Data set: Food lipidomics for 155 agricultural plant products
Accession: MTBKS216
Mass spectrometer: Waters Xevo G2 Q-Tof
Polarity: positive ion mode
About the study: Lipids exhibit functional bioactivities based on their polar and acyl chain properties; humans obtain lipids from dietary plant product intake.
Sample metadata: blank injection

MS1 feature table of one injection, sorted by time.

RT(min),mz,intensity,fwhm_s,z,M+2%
10.26,147.938,4.0e2,2,-,-
10.26,207.155,3.3e2,2,-,-
10.27,371.315,3.9e2,2,-,-
10.27,151.120,2.8e2,3,-,-
10.27,151.123,5.1e2,4,-,-
10.27,129.099,1.8e2,2,-,-
10.27,163.131,1.7e2,1,-,-
10.28,142.126,3.9e2,1,-,-
10.28,171.146,3.9e2,3,-,-
10.28,125.109,4.0e2,1,-,-
10.28,810.763,3.1e2,2,-,-
10.28,251.185,3.5e2,2,-,-
10.28,206.154,2.3e2,1,-,-
10.29,128.110,3.9e2,6,-,-
10.29,142.119,2.0e2,2,-,-
10.29,219.174,1.8e2,3,-,-
10.29,183.147,5.1e2,2,1,-
10.29,171.151,3.6e2,3,-,-
10.29,155.119,3.1e2,3,-,-
10.30,207.157,2.5e2,2,-,-
10.30,223.163,2.0e2,3,-,-
10.30,301.210,5.2e2,4,-,-
10.30,251.182,1.6e2,3,-,-
10.31,199.170,3.4e2,3,-,-
10.31,155.115,4.5e2,4,-,-
10.31,279.161,3.8e2,3,-,-
10.32,1515.465,2.1e2,4,-,-
10.32,198.162,2.1e2,6,-,-
10.32,413.271,1.6e2,2,-,-
10.33,234.056,2.8e2,2,-,-
10.33,271.275,2.8e2,2,-,-
10.33,279.167,2.6e2,3,-,-
10.34,279.095,2.2e2,2,-,-
10.35,209.083,2.5e2,3,-,-
10.36,129.102,3.5e2,3,-,-
10.36,125.105,2.6e2,2,-,-
10.36,392.281,4.9e2,2,-,-
10.36,171.147,5.5e2,3,-,-
10.36,279.154,3.8e2,3,-,-
10.36,155.119,3.7e2,2,-,-
10.37,427.371,3.1e2,2,-,-
10.37,156.108,2.4e2,2,-,-
10.37,934.870,2.7e2,2,-,-
10.38,219.172,3.0e2,3,-,-
10.38,179.114,2.1e2,2,-,-
10.38,225.156,2.7e2,3,-,-
10.38,782.721,1.9e2,1,-,-
10.39,183.147,5.9e2,1,-,-
10.39,158.157,3.0e2,1,-,-
10.39,199.164,2.0e2,3,-,-
10.39,151.118,3.9e2,3,-,-
10.39,427.387,3.3e2,3,-,-
10.39,299.205,2.3e2,2,-,-
10.39,301.216,4.4e2,4,-,-
10.39,251.187,4.0e2,1,-,-
10.39,156.142,2.6e2,3,-,-
10.39,209.082,2.0e2,2,-,-
10.39,197.169,1.7e2,1,-,-
10.40,111.092,3.0e2,1,-,-
10.40,128.106,4.3e2,2,-,-
10.40,139.127,3.8e2,2,-,-
10.40,251.127,2.3e2,2,-,-
10.41,171.132,2.7e2,2,-,-
10.41,285.223,1.6e2,3,-,-
10.41,167.035,4.9e2,2,-,-
10.42,147.926,5.6e2,2,-,-
10.42,427.365,5.0e2,3,-,-
10.42,279.159,4.0e2,3,-,-
10.42,142.122,3.4e2,8,-,-
10.42,183.150,4.2e2,3,-,-
10.42,129.099,3.7e2,2,-,-
10.42,237.105,2.0e2,2,-,-
10.43,170.154,4.1e2,3,-,-
10.43,114.091,2.5e2,3,-,-
10.45,171.149,5.9e2,5,-,-
10.45,338.345,2.1e2,3,-,-
10.45,427.372,5.7e2,3,-,-
10.45,922.897,3.0e2,3,-,-
10.45,279.163,1.7e2,2,-,-
10.46,199.172,2.6e2,2,-,-
10.46,450.360,2.6e2,3,-,-
10.47,195.133,2.1e2,3,-,-
10.47,158.153,3.7e2,3,-,-
10.47,420.322,1.6e2,2,-,-
10.48,128.108,5.5e2,3,-,-
10.48,183.149,4.8e2,3,-,-
10.48,427.381,4.8e2,7,-,-
10.48,111.089,4.7e2,3,-,-
10.48,156.137,2.7e2,3,-,-
10.48,279.152,4.4e2,3,-,-
10.48,137.111,5.0e2,2,-,-
10.48,142.120,2.9e2,2,-,-
10.49,139.125,3.6e2,2,-,-
10.49,338.334,3.3e2,2,-,-
10.49,436.337,2.4e2,2,-,-
10.49,155.122,2.2e2,3,-,-
10.49,167.033,3.0e2,2,-,-
10.49,165.141,2.3e2,2,-,-
10.50,267.164,1.6e2,2,-,-
10.50,139.122,4.7e2,4,-,-
10.51,111.092,1.6e2,3,-,-
10.51,128.113,4.0e2,2,-,-
10.51,151.096,3.3e2,3,-,-
10.51,207.156,2.7e2,6,-,-
10.52,251.181,3.7e2,2,-,-
10.52,209.086,2.3e2,2,-,-
10.52,338.346,2.0e2,2,-,-
10.52,142.119,1.9e2,3,-,-
10.52,419.313,3.7e2,2,-,-
10.52,428.378,2.3e2,2,-,-
10.52,237.187,1.7e2,2,-,-
10.53,149.024,5.4e2,8,-,-
10.53,155.117,3.5e2,3,-,-
10.53,128.105,3.8e2,4,-,-
10.54,285.218,2.3e2,2,-,-
10.55,392.287,4.9e2,3,-,-
10.55,191.075,2.2e2,2,-,-
10.55,436.339,2.1e2,3,-,-
10.55,450.355,3.0e2,5,-,-
10.55,195.125,1.6e2,3,-,-
10.56,207.161,2.7e2,2,-,-
10.56,157.131,1.9e2,2,-,-
10.56,111.093,1.6e2,4,-,-
10.56,129.102,3.4e2,3,-,-
10.57,219.177,4.4e2,2,-,-
10.57,142.125,2.7e2,1,-,-
10.57,413.270,2.0e2,2,-,-
10.57,265.146,1.6e2,2,-,-
10.58,279.162,2.8e2,4,-,-
10.58,338.342,2.9e2,2,-,-
10.58,937.886,1.8e2,2,-,-
10.59,156.139,2.9e2,4,-,-
10.59,301.222,2.7e2,2,-,-
10.60,948.867,3.6e2,1,-,-
10.60,155.123,2.1e2,1,-,-
10.60,139.123,5.6e2,2,-,-
10.60,327.071,3.5e2,2,-,-
10.61,206.151,3.9e2,2,-,-
10.61,279.161,3.6e2,3,-,-
10.62,209.082,3.5e2,3,-,-
10.62,114.091,2.6e2,2,-,-
10.62,199.163,1.7e2,5,-,-
10.62,184.150,1.6e2,4,-,-
10.62,301.216,3.4e2,6,-,-
10.62,450.353,2.8e2,2,-,-
10.63,149.029,3.0e2,3,-,-
10.63,450.367,1.9e2,2,-,-
10.63,248.164,3.1e2,4,-,-
10.63,111.089,2.5e2,2,-,-
10.64,936.898,2.0e2,2,-,-
10.64,129.098,1.7e2,1,-,-
10.64,155.114,3.8e2,2,-,-
10.64,197.161,2.3e2,2,-,-
10.64,315.249,1.9e2,2,-,-
10.64,265.141,2.0e2,2,-,-
10.65,183.149,4.6e2,10,-,-
10.65,199.169,3.7e2,3,-,-
10.65,129.101,5.0e2,1,-,-
10.65,165.140,2.1e2,6,-,-
10.66,207.161,2.1e2,2,-,-
10.66,209.085,2.0e2,2,-,-
10.66,427.385,4.3e2,2,-,-
10.66,125.106,2.6e2,2,-,-
10.67,199.135,3.0e2,2,-,-
10.67,158.155,2.9e2,1,-,-
10.67,184.143,1.7e2,4,-,-
10.67,427.377,5.2e2,5,-,-
10.67,128.108,3.1e2,3,-,-
10.67,937.900,2.2e2,3,-,-
10.67,139.118,2.8e2,3,-,-
10.68,963.906,1.7e2,2,-,-
10.69,170.157,2.7e2,2,-,-
10.70,142.119,4.7e2,1,-,-
10.70,419.315,3.4e2,2,-,-
10.70,450.363,2.4e2,2,-,-
10.70,338.343,5.8e2,2,-,-
10.70,139.128,3.2e2,2,-,-
10.70,213.187,1.9e2,3,-,-
10.72,158.155,2.6e2,2,-,-
10.72,156.138,2.5e2,1,-,-
10.72,129.108,2.9e2,3,-,-
10.73,207.163,3.1e2,4,-,-
10.73,125.106,2.4e2,2,-,-
10.73,137.110,1.8e2,3,-,-
10.73,428.378,1.7e2,5,-,-
10.74,151.124,5.8e2,5,-,-
10.74,217.101,2.3e2,2,-,-
10.75,301.213,5.3e2,2,-,-
10.75,156.110,2.4e2,2,-,-
10.75,198.160,1.9e2,4,-,-
10.75,171.152,5.4e2,4,-,-
10.75,427.374,4.8e2,4,-,-
10.75,157.136,3.4e2,1,-,-
10.75,129.099,2.7e2,3,-,-
10.76,392.288,4.3e2,3,-,-
10.76,128.105,2.5e2,3,-,-
10.76,111.096,2.4e2,4,-,-
10.76,128.109,4.0e2,5,-,-
10.77,419.319,4.2e2,2,-,-
10.77,338.338,2.3e2,3,-,-
